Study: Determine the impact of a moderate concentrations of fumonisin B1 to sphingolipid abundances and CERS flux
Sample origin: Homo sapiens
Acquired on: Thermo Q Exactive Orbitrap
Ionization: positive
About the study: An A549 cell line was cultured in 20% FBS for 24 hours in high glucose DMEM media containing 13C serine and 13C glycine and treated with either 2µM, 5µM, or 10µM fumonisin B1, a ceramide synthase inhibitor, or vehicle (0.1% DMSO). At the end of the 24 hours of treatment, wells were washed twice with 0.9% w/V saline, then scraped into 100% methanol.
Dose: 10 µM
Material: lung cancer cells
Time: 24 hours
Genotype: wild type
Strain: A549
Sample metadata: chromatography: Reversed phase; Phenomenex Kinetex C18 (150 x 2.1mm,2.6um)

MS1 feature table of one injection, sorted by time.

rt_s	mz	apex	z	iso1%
692	753.563	4.4e5	-	-
692	816.574	1.3e6	-	-
692	1612.134	7.6e5	1	84
692	1455.112	3.5e5	-	-
693	1448.069	1.1e6	1	97
693	723.563	1.0e6	-	-
693	1101.312	6.5e5	-	-
693	1147.332	5.4e5	-	-
693	1481.125	4.9e5	-	-
693	1601.145	2.9e5	-	-
693	1470.907	6.4e5	1	101
694	859.331	7.5e5	-	-
694	1547.089	7.1e5	-	-
694	522.597	6.8e5	-	-
694	786.504	5.9e5	-	-
694	663.417	1.4e6	1	39
694	842.305	1.0e6	-	-
694	821.528	7.6e5	-	-
694	1577.141	5.1e5	-	-
694	503.431	5.1e5	-	-
694	1161.345	3.1e5	-	-
694	721.479	2.9e5	-	-
695	1562.115	6.6e5	1	124
695	1455.064	6.1e5	-	-
695	731.425	5.3e5	-	-
695	749.579	5.3e5	-	-
695	1160.338	4.7e5	2	114
695	752.560	9.0e5	1	60
695	1319.610	7.8e5	-	-
695	619.566	7.3e5	-	-
695	1546.083	7.2e5	-	-
695	1341.593	6.3e5	-	-
695	1172.340	6.1e5	2	83
695	1448.108	5.7e5	1	99
695	1510.088	5.3e5	-	-
695	1484.091	4.7e5	-	-
695	577.509	3.5e5	-	-
695	399.250	2.1e5	-	-
696	466.535	7.4e5	-	-
696	582.497	7.4e5	-	-
696	817.577	3.4e5	-	-
697	757.331	1.1e6	-	-
697	509.504	7.5e5	-	-
697	1454.061	7.0e5	-	-
697	1438.029	5.6e5	1	98
697	698.265	5.0e5	-	-
697	744.494	1.4e6	1	45
697	1458.045	1.1e6	1	62
697	1472.067	7.8e5	1	119
697	1524.138	4.8e5	-	-
697	521.529	4.5e5	-	-
697	1441.038	3.7e5	-	-
698	1614.148	1.5e6	1	116
698	1482.041	9.8e5	-	-
698	805.323	7.4e5	-	-
698	1474.123	6.9e5	-	-
698	773.354	6.6e5	-	-
698	1520.067	6.3e5	-	-
698	1456.037	5.9e5	-	-
698	1462.028	5.7e5	1	134
698	1484.056	5.4e5	-	-
698	810.279	4.8e5	-	-
698	862.554	4.4e5	-	-
698	714.541	1.2e6	1	45
698	1450.121	1.1e6	1	95
698	738.504	1.0e6	1	60
698	1465.039	9.9e5	-	-
698	864.801	7.5e5	-	-
698	1480.036	5.5e5	-	-
698	788.556	4.1e5	1	66
699	1573.102	6.1e5	-	-
699	1101.812	5.1e5	-	-
699	778.574	4.2e5	-	-
699	843.309	3.7e5	-	-
699	728.559	3.1e5	-	-
699	730.574	8.3e5	-	-
699	1468.076	8.0e5	1	55
699	1102.812	6.9e5	-	-
699	907.610	6.7e5	-	-
699	601.510	6.1e5	-	-
699	806.326	2.4e5	-	-
700	1578.143	1.3e6	1	82
700	1548.095	1.2e6	1	100
700	1640.164	1.2e6	1	93
700	1509.164	1.2e6	-	-
700	1072.308	1.1e6	1	72
700	754.574	8.6e5	1	72
700	1487.089	7.6e5	-	-
700	917.612	7.0e5	1	63
700	812.520	5.8e5	-	-
700	695.569	4.1e5	-	-
700	814.527	3.6e5	-	-
700	578.523	2.4e5	-	-
700	1456.919	4.7e5	-	-
700	1531.096	4.7e5	-	-
700	1471.937	4.6e5	1	74
700	1599.120	4.3e5	-	-
700	1533.093	4.1e5	-	-
700	1438.122	4.1e5	-	-
700	727.538	3.8e5	-	-
700	939.594	3.8e5	-	-
700	583.509	2.8e5	-	-
701	1537.097	6.5e5	-	-
701	1534.167	5.1e5	-	-
701	1467.118	4.6e5	-	-
701	1602.145	4.2e5	-	-
701	1462.083	4.1e5	-	-
701	1483.147	4.0e5	-	-
701	1497.165	1.5e6	1	63
701	794.552	1.2e6	1	23
701	1510.167	1.2e6	1	42
701	1642.172	6.2e5	-	-
701	1463.087	6.0e5	-	-
701	1556.106	4.0e5	-	-
701	710.593	2.4e5	-	-
702	778.574	8.9e5	-	-
702	1598.114	6.0e5	-	-
702	1494.090	4.0e5	1	88
702	870.602	3.0e5	-	-
702	321.173	2.8e5	-	-
702	1535.178	1.0e6	1	82
702	930.607	7.9e5	1	55
702	847.544	6.1e5	-	-
702	843.591	4.8e5	-	-
702	823.544	4.7e5	-	-
702	1516.067	3.9e5	1	107
703	698.512	1.2e6	1	53
703	846.603	1.2e6	-	-
703	932.613	8.9e5	1	45
703	1557.110	5.1e5	1	129
703	908.616	4.9e5	-	-
703	1455.118	4.8e5	-	-
703	814.572	4.5e5	-	-
703	564.507	4.5e5	-	-
703	842.591	4.3e5	-	-
703	1532.067	1.5e6	1	122
703	721.613	8.1e5	-	-
703	1562.111	4.2e5	-	-
703	731.578	3.7e5	-	-
703	880.584	2.6e5	-	-
704	607.391	1.5e6	1	38
704	1510.077	1.0e6	1	62
704	1101.812	7.3e5	-	-
704	839.632	5.3e5	-	-
704	863.620	5.3e5	-	-
704	1556.064	4.4e5	-	-
704	1564.124	3.5e5	-	-
704	865.805	3.4e5	-	-
704	591.534	2.3e5	-	-
704	845.601	1.4e6	-	-
704	563.503	1.0e6	-	-
704	858.279	8.1e5	1	48
704	1508.065	7.6e5	1	69
704	788.598	7.2e5	-	-
704	719.606	5.7e5	1	63
704	1441.046	4.3e5	1	86
704	804.494	4.1e5	-	-
704	559.493	3.5e5	-	-
704	1465.142	3.1e5	-	-
704	1605.169	2.8e5	-	-
705	781.594	7.3e5	-	-
705	1440.043	3.0e5	-	-
705	822.541	7.9e5	-	-
705	1462.121	4.3e5	-	-
705	859.331	3.6e5	-	-
706	736.528	1.4e6	1	56
706	1464.137	6.1e5	-	-
706	696.494	6.0e5	-	-
706	953.837	5.5e5	-	-
706	533.493	5.0e5	-	-
706	489.415	4.7e5	-	-
706	904.824	3.2e5	-	-
706	1604.160	2.8e5	-	-
706	738.541	1.5e6	1	35
706	753.588	9.8e5	1	44
706	940.683	8.5e5	1	57
706	1619.182	8.3e5	-	-
706	1506.903	7.1e5	1	91
706	668.619	5.1e5	-	-
706	517.447	4.1e5	-	-
706	1602.138	3.9e5	-	-
707	1580.164	9.9e5	1	141
707	816.555	5.9e5	-	-
707	492.426	5.8e5	-	-
707	810.542	4.9e5	-	-
707	854.246	4.8e5	-	-
707	910.638	2.9e5	-	-
708	1557.167	1.5e6	-	-
708	723.661	1.3e6	1	64
708	1281.842	9.0e5	1	83
708	538.519	7.3e5	-	-
708	1606.178	5.4e5	1	106
708	539.523	4.3e5	-	-
708	741.559	1.4e6	-	-
708	1450.122	1.2e6	1	108
708	1490.155	9.0e5	1	69
708	1524.139	8.4e5	-	-
708	633.582	8.4e5	-	-
708	1642.179	5.3e5	-	-
708	1466.174	4.1e5	-	-
708	669.622	3.6e5	-	-
708	664.457	3.6e5	-	-
709	1490.110	1.3e6	-	-
709	589.519	1.4e6	-	-
709	1466.113	1.2e6	1	75
709	1477.103	9.4e5	1	77
709	768.591	8.2e5	-	-
709	771.514	8.0e5	-	-
709	819.593	7.3e5	-	-
709	1408.074	6.1e5	1	89
709	651.534	5.5e5	-	-
709	778.538	5.4e5	-	-
709	816.996	3.9e5	-	-
710	821.602	1.3e6	-	-
710	818.590	7.9e5	-	-
710	1464.102	7.3e5	1	94
710	828.590	7.1e5	1	53
710	1516.067	6.1e5	1	129
710	791.529	5.2e5	-	-
710	738.540	4.4e5	-	-
710	664.528	3.1e5	-	-
710	884.617	1.2e6	-	-
710	1533.110	9.4e5	-	-
710	1491.114	8.7e5	-	-
710	1496.050	6.9e5	1	76
710	818.567	6.8e5	-	-
710	1505.075	5.2e5	-	-
710	444.420	5.2e5	-	-
710	697.477	4.2e5	-	-
710	1514.056	3.6e5	-	-
710	1485.157	3.2e5	-	-
711	721.585	1.4e6	-	-
711	1509.159	8.6e5	-	-
711	1477.142	6.7e5	-	-
711	590.522	6.6e5	-	-
711	1520.105	6.3e5	1	67
711	894.257	5.2e5	-	-
711	799.594	3.6e5	-	-
711	1574.156	3.3e5	-	-
711	788.557	1.5e6	1	59
711	1550.154	5.9e5	-	-
711	1515.063	5.5e5	-	-
711	911.283	5.2e5	-	-
711	779.542	4.0e5	-	-
712	1492.067	1.4e6	1	81
712	551.504	1.2e6	1	39
712	857.587	1.2e6	-	-
712	1480.070	9.5e5	1	80
712	1532.106	8.3e5	-	-
712	874.274	7.0e5	-	-
712	1456.069	5.7e5	1	84
712	1577.172	5.5e5	-	-
712	1523.114	3.3e5	-	-
712	863.306	1.5e6	-	-
712	1490.907	7.7e5	-	-
712	1490.059	7.1e5	1	128
712	885.620	7.0e5	-	-
712	1443.098	7.0e5	-	-
712	891.301	6.9e5	-	-
712	858.658	6.6e5	-	-
712	794.627	5.8e5	-	-
712	1493.919	5.4e5	-	-
712	847.605	4.8e5	-	-
712	795.600	4.5e5	-	-
713	1496.105	1.2e6	-	-
713	1558.121	1.1e6	1	108
713	613.519	8.9e5	-	-
713	861.670	8.4e5	1	77
713	1476.139	7.5e5	-	-
713	764.557	2.9e5	-	-
713	1503.158	1.5e6	-	-
713	364.261	1.4e6	-	-
713	1534.170	9.2e5	-	-
713	577.126	6.3e5	-	-
714	484.282	1.2e6	-	-
714	361.274	1.2e6	-	-
714	1498.114	6.6e5	-	-
714	355.070	5.4e5	-	-
714	706.516	4.5e5	-	-
714	1506.088	1.4e6	1	123
714	1493.124	8.5e5	-	-
715	1265.846	1.1e6	1	79
715	1865.402	8.9e5	-	-
715	1882.424	1.0e6	-	-
715	2244.685	9.1e5	-	-
715	1446.074	5.6e5	-	-
716	771.575	1.5e6	2	104
716	771.598	1.4e6	-	-
716	535.558	8.9e5	-	-
716	1579.187	7.9e5	-	-
716	1332.161	1.0e6	-	-
716	1883.928	8.5e5	-	-
716	818.639	7.1e5	-	-
716	760.867	6.8e5	-	-
717	1442.059	1.2e6	1	117
717	2280.744	1.2e6	-	-
717	1582.178	1.1e6	-	-
717	552.562	1.0e6	-	-
717	1578.181	7.4e5	-	-
718	729.553	1.4e6	-	-
718	585.524	1.1e6	-	-
719	733.622	1.6e6	-	-
719	1436.070	1.1e6	1	101
719	691.599	1.0e6	1	63
719	781.558	9.4e5	-	-
719	489.415	5.5e5	-	-
720	1501.092	1.1e6	-	-
720	723.494	7.1e5	-	-
720	783.637	5.8e5	-	-
720	731.578	1.2e6	-	-
720	1146.329	8.8e5	1	73
720	1500.088	6.5e5	-	-
720	731.605	4.1e5	-	-
721	848.617	1.1e6	-	-
721	818.570	7.6e5	-	-
721	1164.874	6.4e5	-	-
721	688.528	1.2e6	1	53
721	734.625	9.6e5	-	-
721	371.315	4.7e5	-	-
722	856.583	1.5e6	-	-
722	1464.091	1.4e6	1	52
722	812.274	1.3e6	-	-
722	1569.611	1.2e6	-	-
722	314.305	1.2e6	-	-
722	910.632	1.1e6	-	-
722	817.591	8.7e5	-	-
722	1527.118	7.9e5	-	-
722	536.166	4.0e5	-	-
722	780.591	1.4e6	-	-
722	861.669	1.2e6	-	-
722	1462.084	8.3e5	1	109
723	754.568	1.5e6	1	52
723	1552.128	1.1e6	1	105
723	849.620	8.2e5	-	-
723	807.574	4.8e5	-	-
723	625.519	4.8e5	-	-
723	857.587	8.0e5	-	-
723	749.571	5.1e5	-	-
724	826.617	8.7e5	-	-
724	862.673	7.6e5	1	73
724	1482.089	3.7e5	-	-
724	620.566	1.0e6	1	47
724	633.618	3.9e5	-	-
725	547.400	7.9e5	-	-
725	791.615	5.6e5	-	-
725	872.618	3.8e5	-	-
725	679.448	6.8e5	-	-
725	1562.150	6.1e5	-	-
725	586.528	3.4e5	-	-
726	623.386	9.4e5	1	38
726	1646.209	9.1e5	1	79
726	563.576	9.1e5	1	54
726	731.606	5.4e5	-	-
726	1602.143	5.3e5	1	126
726	712.608	1.5e6	1	51
726	1563.107	8.8e5	1	99
726	587.551	6.1e5	-	-
726	1577.133	5.9e5	-	-
726	1566.131	5.6e5	-	-
726	371.315	5.1e5	-	-
726	1614.230	4.4e5	-	-
726	849.560	4.4e5	-	-
726	1466.048	4.2e5	-	-
727	1494.088	1.3e6	1	103
727	788.333	1.2e6	1	73
727	1519.093	9.6e5	-	-
727	762.545	8.7e5	-	-
727	580.603	6.7e5	-	-
727	1919.403	4.3e5	-	-
727	1494.138	4.0e5	1	97
727	1497.101	1.4e6	1	58
727	1584.195	9.0e5	1	113
727	781.593	8.2e5	-	-
727	2309.668	7.3e5	-	-
727	1607.175	6.6e5	-	-
727	780.554	6.0e5	-	-
727	949.284	5.9e5	-	-
727	2283.661	4.2e5	-	-
728	2307.660	7.4e5	-	-
728	932.259	5.2e5	-	-
728	1559.085	4.8e5	-	-
728	597.524	4.5e5	-	-
728	754.556	3.9e5	-	-
728	1504.173	1.2e6	1	96
728	1560.091	1.1e6	1	94
728	756.590	1.0e6	1	53
728	1508.100	8.9e5	1	67
728	858.659	8.7e5	1	51
728	1506.091	6.5e5	1	55
728	1485.106	4.0e5	-	-
729	772.612	1.5e6	-	-
729	714.543	9.6e5	1	58
729	1606.169	7.2e5	-	-
729	1502.107	5.6e5	-	-
729	341.305	3.9e5	-	-
729	1488.136	9.8e5	-	-
729	818.570	7.9e5	1	44
729	1523.114	7.0e5	-	-
729	1524.137	5.4e5	-	-
729	1446.083	4.1e5	-	-
